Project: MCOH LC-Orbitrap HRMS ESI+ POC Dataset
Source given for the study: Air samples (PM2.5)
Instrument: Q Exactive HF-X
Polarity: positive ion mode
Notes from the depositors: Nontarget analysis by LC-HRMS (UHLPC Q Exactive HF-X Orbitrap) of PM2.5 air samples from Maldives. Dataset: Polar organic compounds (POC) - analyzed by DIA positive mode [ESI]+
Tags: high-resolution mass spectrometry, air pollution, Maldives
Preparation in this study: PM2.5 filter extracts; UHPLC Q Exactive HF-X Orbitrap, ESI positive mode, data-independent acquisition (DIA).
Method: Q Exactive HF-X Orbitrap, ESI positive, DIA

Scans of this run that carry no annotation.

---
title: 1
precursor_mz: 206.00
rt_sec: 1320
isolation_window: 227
peak_mz: [53.039, 55.055, 57.070, 59.049, 62.982, 65.039, 78.999, 83.093, 91.060, 95.054, 98.988, 100.116, 107.050, 182.191]
intensity: [64, 270, 61, 75, 276, 64, 312, 211, 78, 112, 145, 1000, 168, 127]

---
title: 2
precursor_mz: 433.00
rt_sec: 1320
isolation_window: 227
peak_mz: [55.055, 57.070, 67.054, 82.073, 83.057, 83.093, 98.988, 100.079, 100.116, 107.050, 111.044, 149.060, 182.154, 210.149]
intensity: [1000, 149, 93, 133, 107, 313, 340, 115, 884, 224, 145, 104, 186, 228]

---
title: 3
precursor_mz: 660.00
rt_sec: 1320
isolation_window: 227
peak_mz: [55.055, 57.070, 70.065, 83.093, 100.116, 107.050, 111.044, 128.071, 128.954, 182.154, 209.165, 210.149, 237.079, 553.460]
intensity: [171, 143, 122, 212, 1000, 119, 125, 126, 132, 485, 197, 317, 260, 111]

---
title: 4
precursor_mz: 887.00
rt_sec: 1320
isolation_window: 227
peak_mz: [73.047, 91.063, 223.064, 225.043, 237.079, 238.080, 239.076, 285.010, 299.062, 371.101, 755.211, 804.264, 805.264, 806.263]
intensity: [76, 39, 69, 40, 1000, 190, 101, 40, 41, 42, 34, 59, 47, 39]

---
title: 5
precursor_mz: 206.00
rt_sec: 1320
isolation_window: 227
peak_mz: [55.055, 57.070, 59.049, 62.982, 78.999, 79.059, 83.093, 91.059, 95.054, 98.988, 100.116, 101.118, 107.050, 182.191]
intensity: [269, 65, 68, 257, 311, 71, 232, 74, 110, 159, 1000, 64, 169, 126]

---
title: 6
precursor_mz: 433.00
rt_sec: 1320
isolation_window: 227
peak_mz: [55.055, 57.070, 73.047, 82.073, 83.093, 98.988, 100.079, 100.116, 107.050, 111.044, 149.060, 182.154, 210.149, 227.175]
intensity: [1000, 145, 100, 136, 306, 370, 116, 857, 223, 131, 108, 172, 212, 108]

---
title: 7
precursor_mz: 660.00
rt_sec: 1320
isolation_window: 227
peak_mz: [55.055, 57.070, 70.065, 83.093, 95.090, 100.116, 111.044, 128.954, 182.154, 209.165, 210.149, 237.079, 553.459, 603.535]
intensity: [181, 143, 117, 208, 112, 1000, 121, 125, 489, 220, 316, 285, 119, 115]

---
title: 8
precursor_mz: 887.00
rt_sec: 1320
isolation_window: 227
peak_mz: [73.047, 91.063, 223.064, 225.043, 237.079, 238.080, 239.076, 285.010, 299.062, 371.101, 755.211, 804.264, 805.265, 806.263]
intensity: [84, 40, 68, 37, 1000, 187, 102, 42, 43, 43, 31, 56, 42, 34]
